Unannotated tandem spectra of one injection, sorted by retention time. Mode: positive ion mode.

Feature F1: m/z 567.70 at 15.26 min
# Mass	RA
538.660	100.0
548.301	99.6
549.367	97.7
534.362	91.9
509.235	85.4
455.159	81.6
535.454	79.4
507.352	73.7
508.440	47.4
454.201	35.4
482.254	34.9
436.472	29.8
523.136	29.3
506.353	27.2
399.121	25.7
499.213	25.1
505.558	24.5
364.374	24.2
465.047	22.3
219.246	20.7
309.319	20.5
550.397	19.3
530.275	17.5
382.234	16.8
446.820	15.4
522.291	14.8
474.933	14.8
435.290	14.7

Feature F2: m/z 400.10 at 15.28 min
# Mass	RA
296.357	100.0
299.247	16.3
381.214	14.9
367.266	14.9
287.119	13.5
288.088	9.8
372.104	7.9
355.340	7.3
382.245	6.9
311.193	6.1
339.168	5.8
363.338	5.7
331.301	5.5
341.231	5.3
231.188	4.4
219.171	4.3
199.104	4.3
310.213	4.1
191.162	4.0
208.126	3.7
267.203	3.7
135.035	3.7
315.287	3.6
301.212	3.0
343.336	3.0
369.176	2.9
309.039	2.8
269.190	2.7

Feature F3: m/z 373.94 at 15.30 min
# Mass	RA
326.386	100.0
356.259	78.4
313.168	66.7
355.208	65.8
262.157	58.0
315.259	54.8
341.199	48.7
284.274	46.1
261.064	45.1
312.199	35.3
357.176	31.6
191.111	29.4
228.113	27.8
304.942	27.6
149.999	27.3
287.177	26.8
219.170	24.3
288.121	21.9
250.178	21.8
316.097	21.7
298.821	21.0
249.184	20.5
342.158	20.3
122.025	18.3
269.297	17.9
331.370	17.5
311.122	16.8
345.149	16.8

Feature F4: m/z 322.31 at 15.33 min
# Mass	RA
233.190	100.0
303.185	99.8
294.133	72.8
263.123	71.3
237.031	56.0
291.166	52.9
261.183	47.7
272.021	42.8
289.068	40.7
276.058	38.1
255.073	36.3
293.155	34.3
265.272	28.7
272.902	28.2
236.100	25.6
277.058	24.5
262.057	23.5
132.096	22.4
305.319	18.2
232.016	16.9
178.962	15.6
278.103	15.2
135.117	14.0
151.072	11.5
257.097	11.4
154.957	10.8
205.167	10.8
251.308	10.6

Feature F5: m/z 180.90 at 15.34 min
# Mass	RA
122.984	100.0
100.952	64.4
121.051	39.4
168.918	34.4
103.049	30.4
124.927	27.9
149.058	27.3
164.120	24.5
151.882	17.1
107.055	11.9
104.923	11.3
148.127	9.1
102.141	8.8
80.936	7.7
136.079	4.7

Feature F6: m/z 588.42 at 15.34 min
# Mass	RA
305.124	100.0
529.382	21.4
569.485	15.8
570.440	11.7
530.417	10.3
555.366	9.4
475.259	7.9
543.569	7.2
503.461	6.7
497.206	6.5
528.312	6.5
520.179	6.1
413.092	6.0
541.499	5.3
519.137	5.0
571.447	5.0
499.570	4.8
551.156	4.8
417.513	4.8
416.293	4.7
560.307	4.6
527.438	4.6
561.486	4.5
515.482	4.3
409.890	4.2
451.101	4.2
476.019	3.8
545.474	3.8

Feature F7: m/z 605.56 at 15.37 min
# Mass	RA
573.425	100.0
587.494	96.6
493.341	77.3
546.458	75.7
586.486	60.9
576.146	59.6
437.510	57.8
545.540	55.9
491.920	55.5
547.386	54.5
588.627	54.3
494.311	52.4
595.589	50.0
544.369	48.1
537.154	46.8
305.258	44.8
323.308	39.5
449.246	38.8
569.372	38.4
530.281	37.2
572.409	35.4
548.330	33.5
515.801	31.5
559.260	31.3
329.265	31.3
520.299	31.2
515.089	30.5
536.269	29.0

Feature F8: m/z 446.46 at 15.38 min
# Mass	RA
389.426	100.0
429.233	83.1
333.067	55.9
387.283	55.6
413.379	52.1
305.166	48.5
415.316	46.6
344.347	38.3
427.259	38.2
411.330	34.8
428.245	33.1
164.155	28.3
379.249	27.2
361.188	26.8
342.186	24.2
385.379	23.2
335.193	21.3
334.221	20.6
359.317	19.6
397.055	19.6
289.335	19.1
401.298	18.6
414.316	17.9
419.265	17.3
313.274	15.8
329.277	15.4
417.229	15.0
331.307	14.6

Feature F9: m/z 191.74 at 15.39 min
# Mass	RA
174.036	100.0
173.049	74.3
174.996	26.6
130.121	15.8
119.033	9.0
132.852	8.0
132.020	7.4
128.905	7.4
163.160	6.4
146.992	5.6
131.027	5.1
146.194	4.4
134.003	3.8
128.082	2.9
145.076	2.9
122.846	2.6
120.986	2.2
84.028	2.2
100.867	2.0

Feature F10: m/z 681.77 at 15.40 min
# Mass	RA
663.384	100.0
652.274	48.0
664.411	30.1
653.243	14.5
649.408	10.4
569.206	9.9
650.550	7.7
648.451	7.4
654.372	7.2
399.155	7.1
621.447	6.5
311.317	6.1
568.369	5.8
595.214	5.8
624.341	5.6
365.315	5.5
623.401	5.3
622.495	5.2
375.230	4.6
576.172	4.4
417.158	4.4
305.258	4.4
636.507	4.3
553.466	4.2
597.599	4.2

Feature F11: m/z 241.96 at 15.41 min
# Mass	RA
223.101	100.0
209.217	98.2
107.976	96.2
181.117	71.9
134.030	44.4
172.981	43.8
183.166	40.6
224.200	29.9
195.046	27.7
196.116	26.2
123.074	25.1
174.067	20.5
109.041	17.7
205.015	15.2
135.021	15.2
153.086	14.9
136.934	13.6
199.174	13.6
157.072	13.2
200.093	12.5
184.076	12.3
221.179	12.1
151.170	11.3
95.025	11.2
182.120	11.2
132.096	10.2
159.101	10.0
81.003	9.9

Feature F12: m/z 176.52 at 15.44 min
# Mass	RA
158.120	100.0
159.119	75.0
117.074	48.1
149.096	32.5
59.936	29.1
160.034	28.3
116.146	22.3
131.040	14.1
130.063	13.1
135.051	11.8
108.055	10.0
121.046	7.2
81.068	6.9
114.948	5.1
134.127	5.1
142.102	4.8
93.115	4.6
109.045	3.0
167.022	2.9
99.087	2.6
133.055	2.6
137.911	2.6
60.973	2.2
132.169	2.1
95.097	2.0

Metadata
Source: Mus musculus
Mass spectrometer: LTQ FT
Run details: material: abdomen tissue section
Data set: mouse embryo tissue section nanoDESI data dependent collection
Repository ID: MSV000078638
